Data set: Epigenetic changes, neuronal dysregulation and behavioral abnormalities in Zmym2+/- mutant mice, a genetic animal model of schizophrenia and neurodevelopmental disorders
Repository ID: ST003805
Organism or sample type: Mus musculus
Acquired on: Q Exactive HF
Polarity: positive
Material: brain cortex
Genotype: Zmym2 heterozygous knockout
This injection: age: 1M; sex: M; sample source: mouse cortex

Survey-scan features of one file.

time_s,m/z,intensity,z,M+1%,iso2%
113,226.180,3.5e5,-,-,-
113,538.520,2.7e6,1,35,7
113,141.132,5.7e5,-,-,-
113,586.517,5.1e5,1,39,-
113,141.134,4.5e5,-,-,-
113,552.535,2.9e5,1,38,-
114,536.504,1.2e6,1,38,-
114,520.509,9.2e5,1,38,8
114,518.494,4.9e5,1,39,-
114,518.312,2.7e5,1,28,-
114,399.250,1.5e6,1,17,-
114,209.154,1.4e6,-,-,-
114,366.373,5.4e5,1,32,-
115,245.194,1.8e6,-,-,-
115,163.148,7.7e5,-,-,-
115,675.675,2.8e6,1,48,10
115,95.085,1.0e6,-,-,-
115,256.227,9.8e5,-,-,-
115,340.357,4.8e5,1,27,-
115,84.584,4.8e5,-,-,-
115,84.585,3.8e5,-,-,-
115,339.340,2.7e5,-,-,-
115,211.169,1.3e6,1,20,-
115,81.070,7.7e5,-,-,-
116,100.076,1.8e6,-,-,-
116,163.148,2.2e6,1,12,-
116,387.193,7.8e5,1,22,-
116,149.133,5.1e5,1,14,-
116,97.065,3.7e5,-,-,-
116,254.211,2.2e6,1,15,-
116,193.159,1.7e6,1,13,-
116,181.159,1.7e6,1,16,-
116,192.151,1.4e6,1,11,-
116,170.154,1.3e6,1,14,-
116,227.164,1.3e6,-,-,-
116,272.222,8.0e5,1,15,-
116,114.092,7.5e5,-,-,-
116,199.193,7.3e5,1,13,-
116,118.065,6.1e5,-,-,-
116,242.175,5.3e5,1,16,-
116,566.541,5.1e5,-,-,-
116,131.086,4.4e5,-,-,-
116,121.102,4.2e5,-,-,-
116,245.175,3.9e5,-,-,-
116,224.165,3.4e5,-,-,-
116,771.645,1.3e6,1,49,13
116,723.661,8.2e5,1,46,14
116,128.107,7.6e5,1,10,-
116,227.187,5.9e5,-,-,-
116,147.117,4.2e5,-,-,-
116,210.185,3.7e5,1,14,-
116,236.201,2.5e5,-,-,-
117,431.384,2.6e6,1,25,4
117,163.148,2.0e6,1,13,-
117,95.086,1.8e6,1,10,-
117,81.070,9.6e5,1,9,-
117,175.148,9.0e5,1,15,-
117,285.217,8.0e5,1,14,9
117,408.308,6.7e5,1,22,-
117,107.086,6.2e5,-,-,-
117,126.092,5.7e5,-,-,-
117,123.117,4.0e5,-,-,-
117,111.081,3.2e5,-,-,-
117,340.321,2.8e5,-,-,-
117,105.070,2.6e5,-,-,-
117,211.169,1.9e6,-,-,-
117,91.054,6.7e5,-,-,-
117,240.196,4.1e5,1,22,-
117,227.177,3.4e5,-,-,-
117,237.185,3.3e5,1,26,-
117,184.170,3.1e5,-,-,-
117,93.070,4.3e5,-,-,-
117,267.207,4.2e5,-,-,-
117,299.200,2.7e5,1,34,-
118,335.221,1.7e6,1,20,-
118,310.310,1.5e6,1,25,-
118,334.310,3.9e5,1,22,-
118,478.197,2.5e5,1,39,-
118,317.211,9.1e5,1,19,-
118,352.248,4.7e5,1,22,-
118,135.117,3.8e5,-,-,-
118,163.112,3.1e5,-,-,-
118,196.170,1.0e6,-,-,-
118,242.211,1.0e6,1,16,-
118,200.165,2.4e6,1,11,-
118,198.149,2.1e6,1,11,-
118,216.160,1.0e6,1,15,-
118,181.122,3.2e5,-,-,-
119,282.279,8.3e5,1,20,-
119,192.138,5.6e5,1,12,-
119,758.613,4.6e5,-,-,-
119,212.201,3.2e5,-,-,-
119,583.255,3.1e5,1,37,-
119,364.342,3.0e5,1,26,-
119,565.566,1.4e6,1,41,10
119,74.097,3.5e5,-,-,-
119,350.326,1.5e6,1,20,-
119,333.300,6.6e5,1,23,17
119,280.263,4.6e5,1,20,-
119,788.661,3.2e5,1,51,-
120,760.629,3.0e6,1,45,12
120,336.311,2.3e6,1,18,-
120,319.284,1.1e6,1,16,-
120,581.550,5.4e5,1,40,-
120,249.206,5.1e5,1,13,-
120,397.378,3.8e5,1,28,-
120,367.320,3.6e5,1,28,-
120,582.593,2.9e5,1,45,-
121,339.289,2.7e6,1,23,-
121,188.128,2.7e6,1,10,-
121,153.091,1.3e6,1,10,-
121,155.107,1.2e6,1,9,-
121,109.101,1.1e6,1,8,-
121,311.258,9.2e5,-,-,-
121,341.305,8.5e5,1,22,-
121,142.123,7.8e5,1,7,-
121,732.598,6.2e5,1,45,-
121,135.081,5.6e5,1,13,-
121,158.154,5.1e5,-,-,-
121,125.096,4.9e5,-,-,-
121,375.321,4.7e5,1,21,-
121,256.263,4.1e5,-,-,-
121,152.107,3.8e5,-,-,-
121,734.615,3.7e5,1,43,-
121,171.102,2.9e5,-,-,-
121,266.211,5.5e5,1,15,-
121,772.592,5.2e5,1,49,-
121,577.519,5.0e5,1,40,-
121,746.578,1.2e6,1,52,-
121,368.316,7.3e5,-,-,-
121,350.305,6.7e5,1,24,-
121,370.331,5.3e5,1,32,-
121,366.300,5.2e5,1,28,-
121,372.289,4.6e5,1,30,-
121,278.248,2.7e5,-,-,-
122,245.194,1.9e6,1,6,-
122,326.305,1.6e6,1,20,-
122,211.169,1.5e6,1,13,13
122,256.227,1.5e6,1,16,-
122,193.159,1.4e6,1,13,-
122,212.165,1.4e6,1,14,-
122,437.374,1.2e6,-,-,-
122,240.196,1.1e6,1,14,-
122,720.562,1.1e6,1,39,11
122,324.289,7.8e5,1,23,-
122,175.148,7.3e5,1,13,-
122,483.416,6.7e5,1,30,-
122,272.222,6.5e5,1,19,-
122,377.326,5.4e5,1,20,-
122,328.321,5.3e5,1,19,-
122,453.369,5.1e5,1,33,-
122,298.274,5.1e5,1,24,-
122,348.289,5.0e5,1,24,-
122,186.149,4.2e5,-,-,-
122,296.258,4.2e5,-,-,-
122,294.243,4.2e5,-,-,-
122,258.206,3.6e5,-,-,-
122,372.347,3.3e5,-,-,-
122,551.504,3.0e5,1,38,-
122,302.269,3.0e5,-,-,-
122,243.207,2.7e5,-,-,-
122,411.394,2.7e5,-,-,-
122,392.337,2.6e5,-,-,-
122,394.352,2.5e6,1,22,-
122,285.242,1.5e6,1,22,-
122,288.253,1.4e6,1,18,-
122,748.593,1.1e6,1,49,14
122,230.175,9.4e5,1,16,31
122,242.212,9.4e5,-,-,-
122,300.290,8.6e5,1,23,-
122,363.310,8.0e5,1,22,-
122,258.243,7.6e5,1,14,-
122,792.671,4.9e5,1,62,-
122,184.170,4.5e5,-,-,-
122,782.650,4.4e5,1,54,27
122,726.588,3.8e5,1,54,-
122,183.078,3.5e5,-,-,-
122,523.473,2.7e5,1,35,-
122,438.379,3.0e6,1,24,4
122,468.389,2.1e6,1,24,-
122,482.405,1.7e6,1,22,-
122,728.603,1.3e6,1,50,12
122,273.254,1.1e6,1,18,-
122,526.432,5.3e5,1,34,-
122,452.394,4.8e5,1,22,-
122,378.321,4.4e5,-,-,-
122,289.248,4.2e5,-,-,-
122,466.410,4.1e5,1,29,-
122,422.347,4.0e5,-,-,-
122,502.374,3.5e5,-,-,-
122,798.645,3.5e5,1,62,-
122,422.384,3.4e5,-,-,-
122,279.093,3.3e5,-,-,-
122,242.175,3.2e5,-,-,-
122,496.421,2.9e5,-,-,-
122,381.310,2.9e5,-,-,-
122,710.592,2.6e5,1,41,-
122,458.348,2.5e5,-,-,-
122,466.374,2.5e5,-,-,-
122,163.133,2.5e5,-,-,-
